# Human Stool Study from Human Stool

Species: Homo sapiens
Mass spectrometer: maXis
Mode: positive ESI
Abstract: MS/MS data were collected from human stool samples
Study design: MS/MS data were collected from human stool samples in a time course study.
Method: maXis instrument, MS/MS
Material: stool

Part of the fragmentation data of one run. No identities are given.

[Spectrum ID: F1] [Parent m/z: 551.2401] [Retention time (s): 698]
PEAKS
[422.226,2]
[423.234,3]
[435.196,5]
[450.219,2]
[451.232,2]
[463.192,4]
[464.191,2]
[477.206,2]
[478.211,2]
[494.215,3]
[495.250,7]
[496.256,3]
[522.233,2]
[523.246,32]
[524.248,10]
[525.256,2]
[549.225,5]
[551.240,100]

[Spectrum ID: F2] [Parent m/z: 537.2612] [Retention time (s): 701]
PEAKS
[165.084,2]
[422.228,4]
[435.232,2]
[436.240,2]
[437.249,10]
[438.252,3]
[449.212,3]
[463.225,3]
[493.206,3]
[494.245,3]
[508.222,4]
[509.267,39]
[510.269,17]
[511.272,4]
[521.232,3]
[522.237,7]
[523.240,3]
[537.261,100]

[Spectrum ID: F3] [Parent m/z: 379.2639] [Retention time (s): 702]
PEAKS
[95.047,50]
[95.082,22]
[113.055,100]
[114.060,14]
[121.098,29]
[131.078,17]
[135.073,17]
[135.111,43]
[139.069,21]
[145.093,19]
[147.112,16]
[158.988,20]
[161.128,12]
[185.123,19]
[219.162,17]
[219.201,24]
[301.240,16]
[379.269,24]

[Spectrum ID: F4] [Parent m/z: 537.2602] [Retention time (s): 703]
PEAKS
[422.225,3]
[435.196,2]
[435.231,2]
[436.238,2]
[437.247,11]
[438.252,4]
[449.210,3]
[463.225,2]
[494.243,2]
[508.221,5]
[509.266,40]
[510.270,17]
[511.272,3]
[521.227,2]
[522.236,7]
[523.238,2]
[537.260,100]

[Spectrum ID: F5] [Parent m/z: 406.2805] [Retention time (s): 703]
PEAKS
[105.067,23]
[138.117,22]
[165.086,22]
[169.014,27]
[174.980,21]
[180.093,21]
[184.028,21]
[231.115,23]
[241.111,42]
[247.067,22]
[252.113,73]
[260.078,21]
[264.113,21]
[282.122,38]
[339.204,23]
[342.310,22]
[404.187,23]
[406.280,100]

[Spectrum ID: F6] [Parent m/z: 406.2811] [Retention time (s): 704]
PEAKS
[112.996,11]
[147.107,9]
[158.989,9]
[170.985,10]
[176.996,11]
[191.020,10]
[193.003,11]
[215.100,12]
[223.114,9]
[224.103,11]
[241.109,10]
[252.111,15]
[257.089,10]
[282.121,21]
[293.179,10]
[345.258,11]
[372.835,11]
[406.282,100]

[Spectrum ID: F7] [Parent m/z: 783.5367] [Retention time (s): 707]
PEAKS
[401.248,100]
[402.251,34]
[403.252,6]
[405.278,32]
[406.283,6]

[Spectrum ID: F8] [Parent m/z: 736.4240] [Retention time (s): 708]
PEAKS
[142.026,7]
[162.013,17]
[165.084,57]
[166.087,13]
[179.041,91]
[233.049,27]
[234.051,8]
[245.049,8]
[291.048,10]
[308.077,100]
[309.077,17]
[310.073,9]
[351.231,9]
[355.173,7]
[377.254,8]
[379.263,21]
[405.281,17]
[406.281,7]

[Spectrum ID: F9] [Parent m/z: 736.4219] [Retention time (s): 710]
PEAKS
[144.005,7]
[162.015,35]
[165.084,59]
[166.086,7]
[179.039,83]
[180.046,10]
[215.041,9]
[233.049,28]
[245.048,8]
[308.076,100]
[309.079,11]
[310.073,9]
[351.233,7]
[377.249,10]
[378.251,12]
[379.265,26]
[405.275,21]
[406.282,13]

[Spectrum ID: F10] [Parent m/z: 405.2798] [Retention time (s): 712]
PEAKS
[98.983,4]
[110.957,5]
[131.103,5]
[135.106,5]
[142.988,4]
[147.173,5]
[177.116,6]
[183.108,6]
[185.130,5]
[223.266,4]
[229.183,4]
[230.074,4]
[282.110,4]
[295.086,4]
[343.247,4]
[372.668,4]
[403.265,43]
[405.276,100]

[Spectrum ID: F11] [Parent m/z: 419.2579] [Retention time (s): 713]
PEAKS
[135.970,14]
[177.078,19]
[188.025,14]
[196.056,14]
[222.105,15]
[245.103,14]
[247.149,14]
[250.117,15]
[252.119,16]
[264.101,15]
[264.140,13]
[269.223,14]
[282.126,14]
[319.247,14]
[337.188,18]
[359.237,17]
[417.186,16]
[419.254,100]

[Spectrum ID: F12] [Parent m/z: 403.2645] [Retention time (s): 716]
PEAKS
[105.074,4]
[142.995,3]
[143.031,3]
[147.007,3]
[154.017,4]
[163.069,3]
[165.009,4]
[171.027,3]
[173.001,3]
[175.014,4]
[319.171,3]
[337.184,4]
[343.242,6]
[345.896,4]
[365.029,3]
[401.240,5]
[401.276,5]
[403.263,100]
